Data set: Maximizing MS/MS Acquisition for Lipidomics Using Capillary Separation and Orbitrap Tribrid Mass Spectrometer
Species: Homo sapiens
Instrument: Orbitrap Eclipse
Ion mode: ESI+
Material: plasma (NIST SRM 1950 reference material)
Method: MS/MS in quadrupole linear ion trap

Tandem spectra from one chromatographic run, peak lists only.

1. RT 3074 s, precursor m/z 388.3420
56.9780 | 10; 71.0471 | 18; 73.0370 | 7; 91.0310 | 6; 101.0780 | 20; 111.0171 | 47; 129.0981 | 100; 146.9581 | 34; 226.1010 | 5; 226.9910 | 7; 228.2170 | 5; 240.9941 | 4; 285.0050 | 10; 354.9991 | 15

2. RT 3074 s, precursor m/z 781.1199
184.0730 | 55; 185.1391 | 10; 355.7970 | 16; 383.8330 | 14; 425.8110 | 18; 467.7680 | 22; 482.6660 | 13; 510.1151 | 33; 524.8920 | 27; 542.0600 | 17; 546.8760 | 10; 551.9501 | 100; 583.8931 | 31; 584.3441 | 15

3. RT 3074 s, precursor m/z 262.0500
54.9720 | 11; 99.0100 | 29; 119.1201 | 11; 121.1240 | 12; 132.8301 | 16; 150.0370 | 12; 159.8631 | 48; 172.9940 | 12; 173.9370 | 18; 177.8990 | 100; 190.0441 | 16; 206.0570 | 12; 216.0331 | 15; 220.0671 | 23

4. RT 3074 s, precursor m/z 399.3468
56.9630 | 16; 88.0561 | 100; 101.0260 | 11; 102.0811 | 12; 111.0720 | 9; 128.9500 | 11; 198.9460 | 11; 249.0570 | 14; 267.2491 | 17; 277.0790 | 14; 295.1610 | 10; 356.6630 | 41; 358.8350 | 16; 372.8200 | 36

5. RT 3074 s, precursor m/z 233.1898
57.0240 | 100; 58.9830 | 41; 69.0890 | 16; 95.0901 | 21; 105.0240 | 26; 121.1310 | 31; 135.0801 | 20; 149.1091 | 19; 159.0141 | 21; 163.1350 | 21; 173.0130 | 20; 177.0691 | 23; 191.0820 | 21; 215.0851 | 28

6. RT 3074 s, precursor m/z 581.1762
88.0960 | 22; 197.1620 | 35; 197.9670 | 24; 272.2940 | 19; 381.9720 | 100; 411.0891 | 51; 412.0960 | 76; 423.7640 | 94; 465.9990 | 62; 507.7360 | 56; 547.4020 | 24; 549.8220 | 21; 563.8130 | 20; 564.3151 | 40

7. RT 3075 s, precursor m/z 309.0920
56.9401 | 15; 58.9201 | 100; 68.8880 | 3; 95.0581 | 2; 102.0331 | 3; 117.0850 | 6; 123.0220 | 32; 149.1331 | 2; 151.1271 | 2; 191.0070 | 2; 213.0370 | 4; 249.0660 | 3; 267.1031 | 2; 291.2310 | 5

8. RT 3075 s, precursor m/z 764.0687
88.0671 | 22; 89.0951 | 12; 102.1200 | 100; 103.1290 | 23; 155.0700 | 5; 382.3310 | 6; 399.9500 | 6; 413.9540 | 8; 508.8150 | 11; 586.2181 | 5; 649.4991 | 5; 650.5490 | 5; 654.2281 | 6; 746.9291 | 8

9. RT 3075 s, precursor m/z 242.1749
56.9930 | 100; 80.9921 | 49; 83.0080 | 34; 87.8970 | 35; 94.9730 | 47; 111.1090 | 36; 113.9730 | 37; 139.8480 | 34; 141.9991 | 37; 168.1050 | 37; 169.0811 | 43; 188.1390 | 48; 195.9331 | 33; 200.0780 | 79

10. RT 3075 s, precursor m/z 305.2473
54.9400 | 4; 69.0310 | 34; 71.0720 | 3; 72.9600 | 5; 81.0820 | 3; 88.0680 | 8; 97.0710 | 3; 99.0300 | 13; 101.0131 | 2; 102.0651 | 2; 111.1240 | 100; 113.0500 | 10; 199.1761 | 4; 287.0641 | 4

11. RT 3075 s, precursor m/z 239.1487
57.0211 | 42; 58.9561 | 36; 95.0461 | 21; 97.0521 | 17; 105.0941 | 15; 107.1331 | 18; 109.1281 | 15; 121.0890 | 19; 125.0960 | 16; 134.9740 | 25; 181.0521 | 15; 195.0390 | 15; 219.2200 | 15; 237.1720 | 100

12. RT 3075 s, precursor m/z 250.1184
56.9800 | 100; 57.9940 | 45; 58.9610 | 41; 78.9290 | 47; 81.1090 | 99; 88.0541 | 55; 101.0710 | 85; 118.8451 | 50; 161.0120 | 66; 161.9820 | 49; 190.0820 | 58; 194.0431 | 72; 204.0981 | 82; 232.0420 | 44

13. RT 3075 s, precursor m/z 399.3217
56.9950 | 100; 71.0570 | 86; 83.0960 | 61; 85.0591 | 59; 88.0450 | 68; 101.0730 | 82; 110.9670 | 67; 129.0311 | 72; 142.9210 | 24; 146.9830 | 22; 199.0500 | 89; 212.9310 | 30; 299.1861 | 39; 372.0310 | 24

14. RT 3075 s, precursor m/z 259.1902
57.0210 | 61; 81.0150 | 72; 99.0471 | 62; 100.9321 | 100; 109.0900 | 50; 110.9360 | 52; 119.0841 | 62; 123.0820 | 90; 129.0221 | 77; 133.0210 | 53; 135.0470 | 51; 147.1360 | 78; 175.1311 | 48; 216.9870 | 59

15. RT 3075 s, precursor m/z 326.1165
57.0320 | 8; 71.0510 | 3; 83.0190 | 3; 85.1221 | 3; 87.9640 | 3; 89.0650 | 3; 102.1310 | 4; 120.9600 | 9; 164.1150 | 3; 182.9700 | 4; 242.0540 | 100; 266.0470 | 3; 279.9420 | 4; 283.9960 | 7

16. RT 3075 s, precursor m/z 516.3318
74.0720 | 3; 81.0841 | 3; 89.0680 | 17; 90.0201 | 2; 102.1240 | 100; 118.9930 | 8; 165.1130 | 4; 202.8310 | 3; 327.3090 | 9; 355.1920 | 10; 390.2060 | 2

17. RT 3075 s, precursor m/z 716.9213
384.7401 | 40; 385.8020 | 79; 401.7520 | 35; 427.7150 | 71; 428.0240 | 54; 442.7991 | 43; 469.8390 | 58; 484.6691 | 42; 510.7231 | 42; 511.8820 | 100; 522.7581 | 39; 543.8900 | 38; 579.8660 | 48; 607.0980 | 90

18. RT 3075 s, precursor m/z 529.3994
88.0680 | 4; 102.1060 | 100; 103.1170 | 24; 183.9960 | 21; 511.4020 | 5; 511.7810 | 2; 529.3990 | 22

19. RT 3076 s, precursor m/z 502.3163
74.0360 | 100; 75.0630 | 19; 89.0761 | 22; 102.1150 | 68; 126.9210 | 17; 176.8930 | 14; 287.0590 | 15; 302.7101 | 13; 359.3080 | 19; 361.1270 | 26; 373.7930 | 15; 411.9500 | 14; 443.0990 | 15; 470.1770 | 16

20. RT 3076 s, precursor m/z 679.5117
102.0431 | 2; 209.1510 | 4; 228.1181 | 3; 355.3410 | 2; 387.7170 | 2; 511.1391 | 11; 511.6130 | 2; 548.2720 | 3; 552.6020 | 3; 555.8760 | 5; 637.3660 | 3; 661.0311 | 2; 661.5200 | 27; 679.5040 | 100

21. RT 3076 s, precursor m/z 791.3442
86.1230 | 10; 120.9620 | 6; 184.1070 | 100; 314.0140 | 7; 314.3860 | 23; 315.3551 | 67; 319.1430 | 5; 493.4391 | 7; 495.7801 | 5; 536.1671 | 5; 633.0500 | 7; 641.4670 | 6; 651.4490 | 17; 775.2151 | 26

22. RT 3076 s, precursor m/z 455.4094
143.0100 | 9; 159.1130 | 7; 167.1151 | 21; 184.2131 | 12; 210.1170 | 16; 213.1790 | 27; 231.1100 | 100; 257.2210 | 8; 272.8311 | 8; 355.7690 | 9; 357.6841 | 10; 385.8180 | 13; 395.4700 | 10; 413.7190 | 10

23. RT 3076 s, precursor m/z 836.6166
83.0120 | 4; 102.0900 | 6; 184.1260 | 100; 185.0430 | 14; 412.1990 | 3; 473.4700 | 3; 484.9950 | 4; 538.1511 | 5; 553.3160 | 3; 654.4400 | 9; 654.7490 | 16; 721.0250 | 5; 778.5920 | 13; 819.3730 | 3

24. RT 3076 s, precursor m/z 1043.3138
356.3180 | 16; 356.7570 | 36; 358.1911 | 15; 384.7870 | 65; 399.6720 | 23; 427.1260 | 15; 441.8660 | 24; 468.9860 | 31; 483.7180 | 16; 510.8950 | 66; 520.8140 | 13; 525.8651 | 52; 553.0040 | 100; 584.8480 | 27

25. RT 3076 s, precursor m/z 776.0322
356.7281 | 18; 384.8310 | 36; 426.8170 | 37; 441.7760 | 19; 468.9530 | 58; 483.8520 | 34; 510.9650 | 100; 514.8411 | 48; 515.9660 | 18; 542.8980 | 60; 552.9811 | 21; 578.9091 | 44; 606.0060 | 40; 716.0281 | 55

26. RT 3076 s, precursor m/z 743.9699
399.7040 | 13; 412.6600 | 28; 413.0641 | 15; 427.7501 | 32; 454.7530 | 47; 469.7361 | 32; 483.8170 | 15; 496.7591 | 47; 511.8970 | 100; 525.9191 | 20; 538.9501 | 98; 578.7711 | 24; 620.8121 | 88; 621.2531 | 19

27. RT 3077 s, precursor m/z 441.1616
56.9540 | 2; 88.0940 | 3; 98.9940 | 100; 100.9311 | 2; 102.1030 | 7; 159.0520 | 2; 352.0201 | 32; 356.8720 | 11; 371.0701 | 5; 399.1301 | 2

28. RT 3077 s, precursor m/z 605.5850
69.0141 | 11; 71.0411 | 17; 83.0930 | 15; 85.0541 | 9; 95.1190 | 24; 97.1151 | 14; 109.1170 | 23; 135.1360 | 11; 265.1580 | 23; 298.0930 | 8; 346.3370 | 100; 347.4151 | 8; 415.7261 | 8; 570.4900 | 75

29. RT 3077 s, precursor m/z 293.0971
57.0881 | 8; 58.9660 | 13; 95.0471 | 6; 101.0881 | 100; 121.0571 | 5; 122.9700 | 81; 135.0150 | 8; 148.9410 | 20; 196.8580 | 8; 197.1740 | 8; 232.9980 | 8; 237.1581 | 9; 250.8911 | 5; 275.2370 | 6

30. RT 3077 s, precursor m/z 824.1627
88.0700 | 100; 337.2520 | 26; 398.8881 | 24; 427.0081 | 42; 484.0360 | 25; 510.9170 | 32; 526.0081 | 85; 533.8420 | 31; 552.7200 | 44; 553.0930 | 96; 584.7700 | 50; 585.0770 | 23; 682.6580 | 29; 796.0590 | 25

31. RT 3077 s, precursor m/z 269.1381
57.0120 | 46; 71.0371 | 15; 96.9300 | 9; 99.0470 | 100; 100.0270 | 46; 107.0871 | 8; 154.1530 | 10; 158.1201 | 34; 168.1031 | 10; 181.9360 | 11; 210.2540 | 8; 213.0711 | 8; 227.9920 | 14; 252.2190 | 13

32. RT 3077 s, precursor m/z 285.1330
54.9011 | 31; 56.9731 | 54; 62.9040 | 20; 71.0580 | 20; 85.0800 | 14; 88.0390 | 50; 88.9450 | 24; 98.9760 | 52; 123.0950 | 15; 141.9950 | 60; 143.0350 | 100; 144.0921 | 77; 160.8500 | 17; 268.9570 | 50

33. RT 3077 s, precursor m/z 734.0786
74.0171 | 55; 87.9840 | 50; 184.1520 | 100; 384.6731 | 20; 400.9830 | 18; 480.0571 | 25; 480.8581 | 21; 508.0690 | 21; 510.8521 | 39; 542.7990 | 33; 549.8771 | 61; 578.8580 | 38; 581.8660 | 20; 610.9110 | 32

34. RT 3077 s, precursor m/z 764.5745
86.0620 | 7; 102.1210 | 19; 103.0810 | 6; 125.0321 | 2; 183.9900 | 100; 264.3300 | 6; 358.7331 | 2; 417.4750 | 4; 473.3800 | 3; 495.7330 | 3; 540.0140 | 3; 625.6040 | 13; 637.5910 | 3; 679.8201 | 3

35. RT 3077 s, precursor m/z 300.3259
71.0441 | 60; 85.0900 | 65; 85.9760 | 72; 88.0951 | 61; 89.0721 | 70; 97.1060 | 50; 111.1030 | 48; 114.0101 | 74; 132.9271 | 58; 138.9920 | 49; 239.8810 | 62; 258.0350 | 69; 282.1631 | 100; 283.9140 | 62

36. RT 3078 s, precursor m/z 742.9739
383.8290 | 12; 411.8910 | 47; 440.7600 | 10; 453.9790 | 10; 468.1610 | 10; 468.9840 | 37; 482.9400 | 9; 495.9530 | 48; 510.8390 | 59; 537.8920 | 82; 560.8470 | 9; 577.8610 | 11; 619.7770 | 100; 700.9930 | 11

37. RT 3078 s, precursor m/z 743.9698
184.0340 | 36; 428.6890 | 17; 429.1000 | 18; 442.9630 | 12; 455.7071 | 40; 470.6730 | 30; 497.7700 | 41; 498.1830 | 18; 512.6870 | 38; 526.7211 | 15; 539.0051 | 17; 539.9400 | 100; 620.8500 | 14; 621.9460 | 85

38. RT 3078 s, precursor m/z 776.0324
102.0851 | 65; 386.7150 | 29; 428.7390 | 43; 443.6581 | 28; 469.6981 | 26; 485.9280 | 47; 511.6790 | 21; 512.9210 | 100; 516.7480 | 42; 528.7531 | 24; 544.8380 | 63; 555.0180 | 32; 581.0161 | 56; 717.9650 | 58

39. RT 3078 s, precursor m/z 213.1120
56.9660 | 69; 69.0500 | 100; 70.9840 | 28; 73.0010 | 18; 95.0000 | 32; 97.1081 | 34; 99.1000 | 68; 111.0720 | 18; 121.0640 | 31; 126.0750 | 50; 135.0471 | 18; 140.9420 | 48; 157.0360 | 35; 171.1500 | 21

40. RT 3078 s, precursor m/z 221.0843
44.9020 | 5; 57.0891 | 6; 72.9821 | 22; 74.0471 | 6; 75.0100 | 11; 91.0400 | 24; 92.0220 | 4; 92.9740 | 13; 111.0011 | 4; 121.0890 | 5; 148.9561 | 100; 163.0350 | 5; 177.0190 | 6; 208.9771 | 11

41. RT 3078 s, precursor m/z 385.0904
73.0090 | 8; 91.0441 | 22; 99.0321 | 36; 149.0090 | 19; 166.9710 | 15; 221.0760 | 35; 225.0450 | 100; 227.0190 | 17; 238.9901 | 45; 295.1640 | 13; 298.9700 | 24; 313.0760 | 5; 356.7730 | 82; 370.7801 | 6

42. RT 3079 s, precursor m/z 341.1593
54.9831 | 18; 56.9030 | 25; 72.0980 | 8; 73.0201 | 56; 73.9920 | 31; 80.9870 | 8; 83.0391 | 8; 91.0210 | 70; 92.0881 | 29; 99.0320 | 100; 100.0101 | 36; 102.1230 | 12; 324.2010 | 15; 325.9230 | 36

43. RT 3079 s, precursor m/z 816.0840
86.0121 | 3; 97.0140 | 5; 102.0680 | 3; 125.0691 | 4; 184.1090 | 100; 354.8600 | 13; 385.9690 | 5; 399.0400 | 3; 466.8580 | 3; 508.9310 | 8; 519.8730 | 4; 526.2490 | 4; 550.9860 | 29; 756.2560 | 8

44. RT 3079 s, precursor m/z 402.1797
99.0831 | 100; 99.9921 | 36; 149.0581 | 19; 167.0790 | 18; 221.0650 | 32; 222.0320 | 39; 225.0810 | 58; 226.0880 | 75; 226.9610 | 16; 239.0280 | 33; 240.0480 | 47; 295.1350 | 27; 296.1211 | 66; 300.0200 | 37

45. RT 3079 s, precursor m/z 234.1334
44.9130 | 23; 54.9710 | 11; 56.9160 | 14; 70.9680 | 13; 83.0020 | 17; 89.0140 | 10; 99.0610 | 11; 111.0540 | 55; 147.0540 | 11; 155.0230 | 71; 173.0880 | 100; 199.1071 | 12; 206.1140 | 17; 217.2101 | 91

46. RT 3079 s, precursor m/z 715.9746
384.7411 | 84; 399.6770 | 31; 426.7931 | 97; 441.8080 | 36; 467.7640 | 19; 468.8770 | 87; 483.7800 | 34; 511.0060 | 100; 514.6960 | 23; 521.8610 | 21; 542.8200 | 32; 564.0170 | 24; 578.8680 | 56; 606.0220 | 25

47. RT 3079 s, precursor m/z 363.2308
56.9740 | 31; 60.0070 | 5; 83.1011 | 2; 89.0250 | 3; 98.8910 | 2; 108.9641 | 2; 121.0931 | 2; 149.0030 | 100; 177.0251 | 2; 250.9420 | 7; 306.8960 | 3; 345.3221 | 2

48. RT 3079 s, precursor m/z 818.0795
184.0320 | 34; 382.6660 | 14; 426.6810 | 16; 468.8860 | 37; 483.7150 | 16; 510.9561 | 58; 525.8350 | 42; 526.6390 | 16; 526.9440 | 29; 537.9230 | 17; 552.9620 | 100; 585.0460 | 19; 757.8150 | 21; 758.2671 | 15

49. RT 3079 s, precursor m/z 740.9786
184.0231 | 100; 185.0140 | 46; 284.7601 | 26; 409.9151 | 42; 424.8451 | 45; 451.8570 | 47; 465.8840 | 30; 493.9320 | 35; 507.8650 | 29; 508.8300 | 88; 536.0140 | 63; 616.9050 | 31; 617.9161 | 72; 698.7921 | 34

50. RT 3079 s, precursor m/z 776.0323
403.8071 | 46; 428.8401 | 48; 429.7001 | 85; 470.8951 | 67; 486.7711 | 76; 512.9341 | 61; 513.4940 | 53; 513.9330 | 66; 517.7660 | 100; 545.8230 | 79; 567.8881 | 63; 581.9400 | 48; 608.8650 | 54; 718.9600 | 67

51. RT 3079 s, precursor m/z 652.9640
197.1841 | 32; 200.9771 | 17; 360.7521 | 23; 387.8340 | 26; 429.8340 | 57; 471.7630 | 64; 505.0270 | 16; 514.0240 | 51; 528.9111 | 59; 529.3661 | 21; 555.9670 | 100; 587.7180 | 23; 588.2040 | 36; 633.8791 | 19

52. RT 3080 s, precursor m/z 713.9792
354.9190 | 23; 383.0550 | 33; 424.8390 | 66; 439.9661 | 22; 466.8600 | 73; 481.8410 | 23; 508.8971 | 100; 512.8360 | 45; 519.8990 | 23; 540.9171 | 30; 561.8801 | 18; 576.8040 | 23; 577.1170 | 21; 603.9840 | 39

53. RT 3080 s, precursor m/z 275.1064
68.9970 | 10; 94.9501 | 23; 105.0520 | 100; 109.0831 | 18; 123.1640 | 24; 135.1210 | 23; 137.0791 | 9; 149.1850 | 17; 163.0111 | 15; 177.0411 | 9; 197.0901 | 69; 214.9910 | 16; 219.1450 | 15; 257.0920 | 53

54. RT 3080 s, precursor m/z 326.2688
56.9730 | 7; 58.9981 | 28; 71.0061 | 8; 88.0840 | 10; 88.9881 | 4; 117.0460 | 5; 121.0881 | 8; 146.9990 | 3; 165.0801 | 3; 175.0351 | 5; 183.0690 | 7; 242.0291 | 100; 283.9980 | 6; 308.2071 | 6

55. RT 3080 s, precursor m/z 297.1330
54.9551 | 29; 57.0031 | 19; 72.9501 | 24; 74.9640 | 10; 81.0331 | 14; 83.0091 | 9; 91.0550 | 30; 93.0011 | 11; 97.0601 | 12; 225.0401 | 36; 225.9641 | 18; 227.0540 | 100; 228.8740 | 12; 283.0810 | 18

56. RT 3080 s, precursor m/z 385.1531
73.0050 | 34; 149.0110 | 35; 167.0130 | 22; 221.0480 | 27; 223.0271 | 47; 224.9140 | 70; 225.9470 | 38; 227.0190 | 100; 241.0290 | 47; 296.9870 | 19; 297.3200 | 21; 298.9230 | 20; 301.0460 | 43; 358.8940 | 22

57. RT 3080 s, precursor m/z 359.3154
56.9770 | 7; 71.0470 | 8; 80.9860 | 5; 83.0431 | 5; 95.0220 | 6; 97.0270 | 6; 99.0181 | 100; 100.0561 | 43; 111.0780 | 3; 176.8681 | 4; 226.1040 | 5; 269.0620 | 4; 270.1251 | 20; 341.2430 | 11

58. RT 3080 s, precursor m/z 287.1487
54.9010 | 14; 57.0370 | 20; 62.9630 | 22; 69.0011 | 41; 81.0660 | 16; 83.0810 | 14; 95.0710 | 12; 99.0350 | 100; 111.1340 | 49; 123.1340 | 14; 170.9981 | 13; 177.1661 | 13; 227.1271 | 25; 269.2070 | 18

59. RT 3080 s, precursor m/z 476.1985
88.1180 | 94; 142.0920 | 100; 221.0570 | 23; 222.1040 | 27; 224.2470 | 22; 225.0360 | 32; 226.1331 | 27; 227.0171 | 47; 239.0380 | 30; 241.1560 | 27; 296.2040 | 27; 301.1160 | 27; 302.1190 | 30; 372.1800 | 71

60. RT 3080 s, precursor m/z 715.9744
385.7270 | 66; 400.6810 | 46; 401.8231 | 31; 427.8150 | 89; 442.7371 | 36; 469.7440 | 34; 470.0660 | 39; 484.9211 | 35; 511.8701 | 100; 515.7750 | 37; 522.8080 | 45; 543.9871 | 36; 579.8961 | 94; 606.9501 | 47
